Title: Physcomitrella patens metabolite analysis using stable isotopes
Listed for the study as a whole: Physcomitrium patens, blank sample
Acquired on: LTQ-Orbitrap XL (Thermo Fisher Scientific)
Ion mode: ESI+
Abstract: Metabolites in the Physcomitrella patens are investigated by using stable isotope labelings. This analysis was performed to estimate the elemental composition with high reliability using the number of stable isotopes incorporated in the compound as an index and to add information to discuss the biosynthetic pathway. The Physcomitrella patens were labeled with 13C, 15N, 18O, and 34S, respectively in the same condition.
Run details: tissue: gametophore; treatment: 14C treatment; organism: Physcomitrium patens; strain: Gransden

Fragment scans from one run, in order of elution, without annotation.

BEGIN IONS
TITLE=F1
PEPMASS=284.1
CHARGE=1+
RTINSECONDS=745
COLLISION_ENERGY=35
87.1 180
105.0 999
135.3 34
211.0 20
239.1 44
243.1 26
265.4 52
266.7 708
268.0 35
END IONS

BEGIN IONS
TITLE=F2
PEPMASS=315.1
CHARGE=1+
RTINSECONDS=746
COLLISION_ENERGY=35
99.2 47
117.1 188
118.2 51
134.9 658
136.1 180
139.1 34
182.0 43
185.1 35
251.1 114
255.1 29
269.0 185
270.2 92
271.1 63
274.0 172
279.3 162
280.0 861
287.0 64
291.9 60
295.0 50
296.8 367
297.8 999
306.1 74
END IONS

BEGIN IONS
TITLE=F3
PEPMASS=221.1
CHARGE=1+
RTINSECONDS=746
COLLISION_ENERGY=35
175.1 999
176.1 259
203.1 54
204.1 66
205.1 20
END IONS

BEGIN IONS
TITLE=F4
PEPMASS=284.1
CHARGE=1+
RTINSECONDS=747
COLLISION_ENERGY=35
87.0 218
105.1 999
265.3 22
266.6 588
END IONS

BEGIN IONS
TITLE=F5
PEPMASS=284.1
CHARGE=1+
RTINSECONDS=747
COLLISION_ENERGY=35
87.2 191
88.1 118
105.1 999
106.0 540
243.4 25
255.0 52
266.6 104
267.7 855
269.1 26
END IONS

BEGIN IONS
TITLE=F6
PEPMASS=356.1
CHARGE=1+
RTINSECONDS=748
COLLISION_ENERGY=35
177.1 190
194.1 999
320.1 56
338.1 81
END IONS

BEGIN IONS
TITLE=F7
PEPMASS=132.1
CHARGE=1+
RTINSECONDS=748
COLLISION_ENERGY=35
86.1 999
END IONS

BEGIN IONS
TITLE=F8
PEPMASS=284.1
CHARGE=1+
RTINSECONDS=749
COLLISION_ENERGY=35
87.0 210
105.0 999
106.1 22
265.1 59
266.6 537
END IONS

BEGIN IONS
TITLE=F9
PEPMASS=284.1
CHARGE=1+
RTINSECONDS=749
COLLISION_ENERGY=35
87.1 216
88.1 120
105.0 999
106.1 550
223.1 26
254.9 32
266.2 41
267.0 244
267.8 681
268.9 24
END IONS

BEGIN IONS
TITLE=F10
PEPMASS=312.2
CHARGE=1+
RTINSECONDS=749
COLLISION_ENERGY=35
114.1 347
170.1 42
179.8 47
183.1 77
194.3 165
231.6 49
249.1 49
251.6 59
261.5 68
266.0 142
267.1 323
270.2 43
271.1 259
276.8 90
281.4 60
284.1 999
292.1 250
293.9 952
295.1 121
296.9 647
300.1 47
303.4 117
END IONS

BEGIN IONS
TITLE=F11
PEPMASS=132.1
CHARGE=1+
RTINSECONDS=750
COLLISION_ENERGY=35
86.1 999
END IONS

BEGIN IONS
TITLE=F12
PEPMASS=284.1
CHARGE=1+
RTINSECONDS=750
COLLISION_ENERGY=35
87.1 142
88.1 136
89.2 55
105.0 671
106.0 632
107.1 288
240.9 29
243.9 29
245.0 54
255.9 27
262.7 23
266.7 32
267.4 35
268.6 999
269.7 22
271.1 44
END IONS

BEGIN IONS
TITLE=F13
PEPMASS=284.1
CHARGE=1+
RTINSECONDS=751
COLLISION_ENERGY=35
87.1 206
105.0 999
134.2 30
236.9 20
238.1 22
239.1 20
247.3 21
264.5 26
265.3 151
266.7 618
267.9 29
END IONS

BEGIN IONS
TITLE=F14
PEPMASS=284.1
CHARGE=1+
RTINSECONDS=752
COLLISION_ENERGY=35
87.1 202
88.1 103
105.0 999
106.1 599
223.1 49
239.1 32
240.4 25
243.2 47
244.0 41
254.4 30
255.2 37
266.4 74
267.0 299
267.8 744
269.1 55
END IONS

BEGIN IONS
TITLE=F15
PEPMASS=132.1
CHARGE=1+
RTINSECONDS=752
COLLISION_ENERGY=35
86.1 999
END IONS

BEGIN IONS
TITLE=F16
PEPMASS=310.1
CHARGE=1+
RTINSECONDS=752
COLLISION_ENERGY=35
114.1 356
180.0 102
181.1 82
190.2 74
194.2 138
240.1 78
245.9 74
252.1 115
265.2 69
266.3 211
267.0 222
271.0 485
278.0 130
279.8 98
280.9 68
281.9 95
284.0 999
293.9 889
295.0 154
296.3 274
297.0 539
303.9 73
END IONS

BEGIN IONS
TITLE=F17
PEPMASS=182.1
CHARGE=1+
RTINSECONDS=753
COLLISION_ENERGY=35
136.1 280
165.1 999
END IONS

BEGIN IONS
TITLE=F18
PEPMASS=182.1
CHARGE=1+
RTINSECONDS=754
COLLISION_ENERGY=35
136.1 281
137.1 113
139.0 37
140.0 63
141.2 40
142.0 762
161.3 38
165.0 999
166.1 464
END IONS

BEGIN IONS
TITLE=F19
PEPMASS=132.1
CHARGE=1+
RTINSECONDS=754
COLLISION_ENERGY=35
86.1 999
END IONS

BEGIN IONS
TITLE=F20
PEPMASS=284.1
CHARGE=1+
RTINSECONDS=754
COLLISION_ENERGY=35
87.1 235
105.0 999
134.2 25
135.2 47
212.2 35
221.0 34
223.1 43
238.0 91
239.1 162
240.1 44
242.9 96
248.4 26
251.8 33
254.0 49
256.0 30
265.3 152
266.2 346
266.8 698
268.1 102
271.9 22
274.6 26
275.6 25
END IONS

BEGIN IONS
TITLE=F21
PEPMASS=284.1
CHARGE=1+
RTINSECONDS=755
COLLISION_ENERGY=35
87.0 184
88.1 50
105.0 714
106.1 510
123.0 50
155.2 54
187.2 43
204.9 89
211.3 85
222.9 168
225.2 53
239.1 173
240.3 89
241.1 107
243.2 152
244.0 161
249.4 54
256.9 80
267.1 999
267.9 546
269.1 232
270.0 88
END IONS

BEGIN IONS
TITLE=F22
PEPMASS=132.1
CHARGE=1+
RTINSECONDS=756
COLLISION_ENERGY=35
86.1 999
87.1 158
END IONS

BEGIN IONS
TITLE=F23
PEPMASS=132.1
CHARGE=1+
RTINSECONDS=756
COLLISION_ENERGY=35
86.1 196
87.1 999
END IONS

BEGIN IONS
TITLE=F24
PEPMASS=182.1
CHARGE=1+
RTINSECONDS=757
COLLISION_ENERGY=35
136.1 274
165.1 999
END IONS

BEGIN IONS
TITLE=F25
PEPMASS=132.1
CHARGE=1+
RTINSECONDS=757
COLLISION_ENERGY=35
86.1 40
87.1 429
88.1 999
END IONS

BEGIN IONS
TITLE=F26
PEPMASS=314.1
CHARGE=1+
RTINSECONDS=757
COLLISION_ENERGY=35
114.2 61
135.1 441
136.0 99
244.9 24
248.3 26
250.2 108
251.3 29
256.2 24
269.2 48
272.1 29
272.8 308
278.7 172
279.4 41
286.0 131
290.3 42
290.9 29
292.1 27
293.7 37
296.0 509
296.9 999
305.5 32
313.9 35
END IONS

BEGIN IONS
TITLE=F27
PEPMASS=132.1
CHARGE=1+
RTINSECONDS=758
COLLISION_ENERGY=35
86.1 999
87.1 174
END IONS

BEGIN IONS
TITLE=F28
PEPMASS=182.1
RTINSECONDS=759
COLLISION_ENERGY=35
136.1 253
141.1 24
165.0 999
END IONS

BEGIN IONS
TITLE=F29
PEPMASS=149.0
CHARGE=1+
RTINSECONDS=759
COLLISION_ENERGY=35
120.2 27
121.2 115
131.0 55
133.0 999
END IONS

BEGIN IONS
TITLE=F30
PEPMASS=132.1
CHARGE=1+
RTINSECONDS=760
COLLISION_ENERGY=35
86.1 999
87.1 173
END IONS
